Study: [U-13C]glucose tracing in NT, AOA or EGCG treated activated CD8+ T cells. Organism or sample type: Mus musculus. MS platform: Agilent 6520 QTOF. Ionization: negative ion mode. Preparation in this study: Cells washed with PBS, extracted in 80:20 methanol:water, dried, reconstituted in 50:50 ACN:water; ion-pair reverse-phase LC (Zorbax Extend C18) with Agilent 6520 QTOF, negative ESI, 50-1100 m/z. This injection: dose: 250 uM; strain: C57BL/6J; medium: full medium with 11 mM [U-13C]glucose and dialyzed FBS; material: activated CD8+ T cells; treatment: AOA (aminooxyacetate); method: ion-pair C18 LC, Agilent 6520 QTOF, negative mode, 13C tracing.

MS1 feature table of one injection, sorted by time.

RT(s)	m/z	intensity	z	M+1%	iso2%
5	351.003	1.2e3	-	-	-
5	305.007	1.2e3	-	-	-
6	391.002	1.4e3	-	-	-
7	357.003	1.2e3	-	-	-
8	273.011	1.4e3	-	-	-
8	341.003	1.5e3	-	-	-
8	337.006	1.1e3	-	-	-
9	162.992	1.1e3	-	-	-
9	162.987	1.1e3	-	-	-
9	339.002	1.3e3	-	-	-
10	321.005	1.3e3	-	-	-
11	228.995	1.3e3	-	-	-
11	417.008	1.2e3	-	-	-
12	307.003	1.1e3	-	-	-
12	291.006	1.7e3	-	-	-
12	337.008	1.2e3	-	-	-
12	276.995	1.6e3	-	-	-
13	301.003	1.1e3	-	-	-
14	244.993	1.7e3	-	-	-
14	451.012	1.1e3	-	-	-
14	437.008	1.2e3	-	-	-
15	355.008	1.8e3	-	-	-
15	343.006	1.6e3	-	-	-
15	289.008	1.1e3	-	-	-
15	306.999	1.3e3	-	-	-
15	334.998	1.1e3	-	-	-
16	325.002	1.2e3	-	-	-
16	273.012	1.2e3	-	-	-
16	300.999	1.1e3	-	-	-
16	339.005	1.2e3	-	-	-
17	373.005	1.5e3	-	-	-
17	305.010	1.2e3	-	-	-
17	301.004	1.2e3	-	-	-
18	358.998	1.4e3	-	-	-
18	361.000	1.7e3	-	-	-
18	162.991	1.3e3	-	-	-
18	268.999	1.2e3	-	-	-
19	264.997	1.3e3	-	-	-
19	405.010	1.3e3	-	-	-
20	319.001	1.2e3	-	-	-
20	373.005	1.5e3	-	-	-
21	264.992	1.3e3	-	-	-
21	276.998	1.6e3	-	-	-
23	259.001	1.9e3	-	-	-
23	264.997	1.4e3	-	-	-
23	321.006	1.2e3	-	-	-
23	268.997	1.3e3	-	-	-
23	309.000	1.3e3	-	-	-
24	180.984	1.5e3	-	-	-
25	378.998	1.2e3	-	-	-
25	391.003	1.3e3	-	-	-
25	358.998	1.2e3	-	-	-
26	323.007	1.6e3	-	-	-
26	305.010	1.2e3	-	-	-
26	317.007	1.2e3	-	-	-
26	437.011	1.2e3	-	-	-
26	373.002	1.4e3	-	-	-
27	330.998	1.2e3	-	-	-
27	309.000	1.5e3	-	-	-
27	241.007	1.5e3	-	-	-
27	357.002	1.4e3	-	-	-
27	325.003	1.3e3	-	-	-
28	209.005	1.4e3	-	-	-
28	280.994	1.2e3	-	-	-
28	355.007	1.5e3	-	-	-
28	264.994	1.4e3	-	-	-
28	273.009	1.1e3	-	-	-
29	307.000	1.3e3	-	-	-
29	276.996	1.5e3	-	-	-
29	218.992	1.3e3	-	-	-
29	180.984	1.3e3	-	-	-
30	241.009	1.3e3	-	-	-
30	327.000	1.3e3	-	-	-
30	247.000	1.2e3	-	-	-
30	423.004	1.2e3	-	-	-
31	241.006	1.6e3	-	-	-
32	397.007	1.2e3	-	-	-
32	269.001	1.2e3	-	-	-
32	390.997	1.2e3	-	-	-
32	162.990	1.2e3	-	-	-
33	218.993	1.1e3	-	-	-
33	373.004	1.4e3	-	-	-
33	339.001	1.3e3	-	-	-
33	343.002	1.6e3	-	-	-
34	357.004	1.4e3	-	-	-
34	360.998	1.3e3	-	-	-
35	244.991	1.6e3	-	-	-
35	264.994	1.6e3	-	-	-
36	355.005	1.4e3	-	-	-
37	259.001	2.0e3	-	-	-
37	437.014	1.2e3	-	-	-
37	180.986	1.1e3	-	-	-
37	359.001	1.1e3	-	-	-
38	340.999	1.2e3	-	-	-
38	301.002	1.2e3	-	-	-
38	317.011	1.1e3	-	-	-
38	399.011	1.1e3	-	-	-
39	244.992	1.4e3	-	-	-
39	373.005	1.2e3	-	-	-
39	280.997	1.2e3	-	-	-
39	319.002	1.2e3	-	-	-
40	323.005	1.5e3	-	-	-
40	433.014	1.2e3	-	-	-
40	246.999	1.3e3	-	-	-
40	264.998	1.2e3	-	-	-
40	343.004	1.4e3	-	-	-
40	162.991	1.2e3	-	-	-
40	325.001	1.2e3	-	-	-
40	291.005	1.2e3	-	-	-
40	405.009	1.2e3	-	-	-
41	361.002	1.5e3	-	-	-
42	259.003	1.3e3	-	-	-
42	355.009	1.3e3	-	-	-
42	180.990	1.1e3	-	-	-
43	209.003	1.6e3	-	-	-
43	252.996	1.3e3	-	-	-
43	360.998	1.5e3	-	-	-
43	291.008	1.1e3	-	-	-
44	264.994	1.3e3	-	-	-
45	323.006	1.4e3	-	-	-
45	373.004	1.3e3	-	-	-
45	223.008	1.2e3	-	-	-
45	244.996	1.6e3	-	-	-
45	355.011	1.2e3	-	-	-
45	273.011	1.2e3	-	-	-
45	100.959	2.7e3	-	-	-
45	296.988	2.4e3	-	-	-
45	130.993	1.5e3	-	-	-
45	291.004	1.4e3	-	-	-
45	162.993	1.2e3	-	-	-
46	226.992	2.2e3	-	-	-
46	253.001	1.2e3	-	-	-
47	360.998	1.2e3	-	-	-
49	226.992	2.7e3	-	-	-
49	357.003	1.2e3	-	-	-
52	226.987	2.8e3	-	-	-
54	343.001	1.2e3	-	-	-
55	162.987	1.2e3	-	-	-
55	201.801	1.3e3	-	-	-
56	264.993	1.3e3	-	-	-
58	375.002	1.4e3	-	-	-
59	343.000	1.2e3	-	-	-
60	328.997	1.2e3	-	-	-
61	114.990	2.0e3	-	-	-
61	343.003	1.5e3	-	-	-
62	247.000	1.2e3	-	-	-
63	319.000	1.2e3	-	-	-
63	335.005	1.2e3	-	-	-
63	241.007	1.3e3	-	-	-
64	378.997	1.1e3	-	-	-
64	339.003	1.2e3	-	-	-
64	373.002	1.2e3	-	-	-
64	180.981	1.4e3	-	-	-
66	114.992	2.3e3	-	-	-
67	194.993	1.2e3	-	-	-
67	253.000	1.2e3	-	-	-
68	268.995	1.3e3	-	-	-
68	287.004	1.1e3	-	-	-
68	340.998	1.4e3	-	-	-
68	170.944	2.2e3	-	-	-
69	264.994	1.5e3	-	-	-
69	301.001	1.2e3	-	-	-
69	357.003	1.2e3	-	-	-
69	391.002	1.2e3	-	-	-
70	296.986	3.2e3	-	-	-
72	256.996	1.1e3	-	-	-
72	273.012	1.4e3	-	-	-
72	371.002	1.3e3	-	-	-
72	361.000	1.5e3	-	-	-
72	465.008	1.3e3	-	-	-
73	285.001	1.3e3	-	-	-
73	351.003	1.3e3	-	-	-
73	321.008	1.2e3	-	-	-
73	353.004	1.2e3	-	-	-
73	390.998	1.2e3	-	-	-
73	373.002	1.7e3	-	-	-
73	333.007	1.5e3	-	-	-
73	449.011	1.2e3	-	-	-
73	323.005	1.8e3	-	-	-
73	273.008	1.4e3	-	-	-
73	180.980	1.2e3	-	-	-
74	475.004	1.3e3	-	-	-
74	507.010	1.2e3	-	-	-
74	405.007	1.6e3	-	-	-
74	342.999	1.6e3	-	-	-
74	505.011	1.2e3	-	-	-
74	333.001	1.6e3	-	-	-
74	453.009	1.2e3	-	-	-
74	363.000	1.3e3	-	-	-
74	289.008	1.2e3	-	-	-
75	239.058	2.9e3	-	-	-
75	350.999	1.8e3	-	-	-
75	409.000	1.5e3	-	-	-
75	445.004	1.4e3	-	-	-
75	301.001	1.3e3	-	-	-
75	387.007	1.2e3	-	-	-
75	307.004	1.2e3	-	-	-
75	165.039	2.7e3	-	-	-
75	361.001	2.0e3	-	-	-
75	241.008	2.0e3	-	-	-
75	395.002	1.6e3	-	-	-
75	345.000	1.4e3	-	-	-
75	369.009	1.4e3	-	-	-
75	381.004	1.4e3	-	-	-
75	429.009	1.3e3	-	-	-
75	285.005	1.2e3	-	-	-
75	447.010	1.2e3	-	-	-
75	299.001	1.1e3	-	-	-
75	165.040	2.4e3	-	-	-
75	223.015	1.6e3	-	-	-
75	473.006	1.4e3	-	-	-
75	433.009	1.3e3	-	-	-
75	349.001	1.3e3	-	-	-
75	435.007	1.3e3	-	-	-
75	353.001	1.2e3	-	-	-
75	501.017	1.2e3	-	-	-
75	385.000	1.1e3	-	-	-
75	421.006	1.5e3	-	-	-
75	403.010	1.4e3	-	-	-
75	515.014	1.3e3	-	-	-
75	417.008	1.6e3	-	-	-
75	399.008	1.5e3	-	-	-
75	443.005	1.4e3	-	-	-
75	289.003	1.4e3	-	-	-
76	313.076	1.8e3	-	-	-
76	369.003	1.3e3	-	-	-
76	335.000	1.2e3	-	-	-
76	445.011	1.2e3	-	-	-
76	409.005	1.2e3	-	-	-
76	521.009	1.2e3	-	-	-
76	391.003	2.1e3	-	-	-
76	339.005	1.6e3	-	-	-
76	333.007	1.5e3	-	-	-
76	431.008	1.4e3	-	-	-
76	301.005	1.3e3	-	-	-
76	337.010	1.5e3	-	-	-
76	349.005	1.4e3	-	-	-
76	273.013	1.6e3	-	-	-
76	325.005	1.5e3	-	-	-
76	276.999	1.4e3	-	-	-
76	451.010	1.3e3	-	-	-
76	413.005	1.3e3	-	-	-
76	483.013	1.2e3	-	-	-
76	467.012	1.2e3	-	-	-
76	285.001	1.2e3	-	-	-
77	393.003	1.6e3	-	-	-
77	305.010	1.5e3	-	-	-
77	405.012	1.4e3	-	-	-
77	411.005	1.3e3	-	-	-
77	266.999	1.3e3	-	-	-
77	529.014	1.3e3	-	-	-
77	463.007	1.2e3	-	-	-
77	479.012	1.2e3	-	-	-
77	114.991	2.1e3	-	-	-
77	315.002	1.4e3	-	-	-
77	230.999	1.3e3	-	-	-
77	226.989	2.9e3	-	-	-
77	260.994	1.6e3	-	-	-
77	387.011	1.5e3	-	-	-
77	389.002	1.4e3	-	-	-
77	371.010	1.3e3	-	-	-
77	309.001	1.7e3	-	-	-
77	367.004	1.2e3	-	-	-
77	295.001	1.2e3	-	-	-
77	499.009	1.1e3	-	-	-
78	357.003	1.6e3	-	-	-
78	433.141	1.3e3	-	-	-
78	449.012	1.2e3	-	-	-
78	250.147	1.2e3	-	-	-
78	441.004	1.2e3	-	-	-
78	250.144	1.7e3	-	-	-
78	317.003	1.4e3	-	-	-
78	194.996	1.3e3	-	-	-
79	344.998	1.4e3	-	-	-
79	191.008	1.4e3	-	-	-
79	307.000	1.9e3	-	-	-
79	343.004	1.9e3	-	-	-
79	280.995	1.5e3	-	-	-
79	283.001	1.4e3	-	-	-
79	385.006	1.3e3	-	-	-
79	180.981	1.8e3	-	-	-
79	328.998	1.4e3	-	-	-
79	363.005	1.3e3	-	-	-
79	335.003	1.2e3	-	-	-
80	182.989	3.8e3	-	-	-
80	176.999	1.9e3	-	-	-
80	407.004	1.4e3	-	-	-
80	507.006	1.1e3	-	-	-
80	296.987	3.6e3	-	-	-
80	351.002	1.8e3	-	-	-
80	327.002	1.4e3	-	-	-
80	230.999	1.3e3	-	-	-
80	228.997	1.2e3	-	-	-
80	333.004	1.4e3	-	-	-
80	280.998	1.4e3	-	-	-
80	264.994	1.9e3	-	-	-
80	209.003	1.7e3	-	-	-
80	289.006	1.2e3	-	-	-
81	323.006	2.1e3	-	-	-
81	236.992	1.2e3	-	-	-
81	246.994	1.6e3	-	-	-
81	316.997	1.4e3	-	-	-
81	397.000	1.1e3	-	-	-
81	234.991	1.4e3	-	-	-
81	299.002	1.3e3	-	-	-
81	385.000	1.2e3	-	-	-
82	180.977	1.6e3	-	-	-
82	160.841	2.0e3	-	-	-
82	162.838	2.1e3	-	-	-
82	453.010	1.3e3	-	-	-
82	239.129	1.2e3	-	-	-
83	105.960	2.1e3	-	-	-
83	431.009	1.4e3	-	-	-
83	283.004	1.2e3	-	-	-
83	335.003	1.2e3	-	-	-
83	246.998	1.8e3	-	-	-
83	280.994	1.5e3	-	-	-
83	256.996	1.3e3	-	-	-
83	228.997	1.2e3	-	-	-
83	264.993	1.6e3	-	-	-
83	236.994	1.6e3	-	-	-
83	278.992	1.4e3	-	-	-
84	213.012	2.0e3	-	-	-
84	268.994	1.9e3	-	-	-
84	381.000	1.8e3	-	-	-
84	250.999	1.5e3	-	-	-
84	274.993	1.1e3	-	-	-
84	319.000	1.9e3	-	-	-
84	437.010	1.8e3	-	-	-
84	218.991	1.8e3	-	-	-
84	307.000	1.7e3	-	-	-
84	403.007	1.2e3	-	-	-
84	199.804	3.9e3	-	-	-
84	339.000	1.7e3	-	-	-
84	337.009	1.6e3	-	-	-
84	417.008	1.4e3	-	-	-
84	425.006	1.4e3	-	-	-
84	345.002	1.3e3	-	-	-
84	341.002	2.7e3	-	-	-
84	241.006	2.2e3	-	-	-
84	355.008	2.2e3	-	-	-
84	276.998	1.9e3	-	-	-
84	273.009	1.9e3	-	-	-
84	405.010	1.8e3	-	-	-
84	359.001	1.8e3	-	-	-
84	439.008	1.8e3	-	-	-
84	309.002	1.8e3	-	-	-
84	375.004	1.8e3	-	-	-
84	339.006	1.7e3	-	-	-
84	423.006	1.7e3	-	-	-
84	280.998	1.7e3	-	-	-
84	325.001	1.7e3	-	-	-
84	330.997	1.7e3	-	-	-
84	393.003	1.6e3	-	-	-
84	395.002	1.6e3	-	-	-
84	413.002	1.6e3	-	-	-
84	321.007	1.6e3	-	-	-
84	369.004	1.6e3	-	-	-
84	421.009	1.6e3	-	-	-
84	433.009	1.6e3	-	-	-
84	389.007	1.6e3	-	-	-
84	106.004	1.5e3	-	-	-
84	407.007	1.4e3	-	-	-
84	311.000	1.4e3	-	-	-
84	441.008	1.4e3	-	-	-
84	305.011	1.4e3	-	-	-
84	236.989	1.4e3	-	-	-
84	397.007	1.4e3	-	-	-
84	469.012	1.4e3	-	-	-
84	467.010	1.4e3	-	-	-
84	289.002	1.4e3	-	-	-
84	284.999	1.2e3	-	-	-
84	312.999	1.2e3	-	-	-
84	260.994	1.2e3	-	-	-
84	459.008	1.2e3	-	-	-
85	259.001	2.4e3	-	-	-
85	373.005	2.3e3	-	-	-
85	308.998	2.3e3	-	-	-
85	323.008	1.9e3	-	-	-
85	244.997	1.9e3	-	-	-
85	333.003	1.8e3	-	-	-
85	419.015	1.8e3	-	-	-
85	301.001	1.8e3	-	-	-
85	343.001	1.8e3	-	-	-
85	415.008	1.7e3	-	-	-
85	401.008	1.7e3	-	-	-
85	455.008	1.7e3	-	-	-
85	487.010	1.6e3	-	-	-
85	383.008	1.5e3	-	-	-
85	435.011	1.5e3	-	-	-
85	234.994	1.5e3	-	-	-
85	427.007	1.5e3	-	-	-
85	451.012	1.5e3	-	-	-
85	377.004	1.5e3	-	-	-
85	453.007	1.4e3	-	-	-
85	353.003	1.4e3	-	-	-
85	230.997	1.4e3	-	-	-
85	385.004	1.4e3	-	-	-
85	313.003	1.3e3	-	-	-
85	411.001	1.3e3	-	-	-
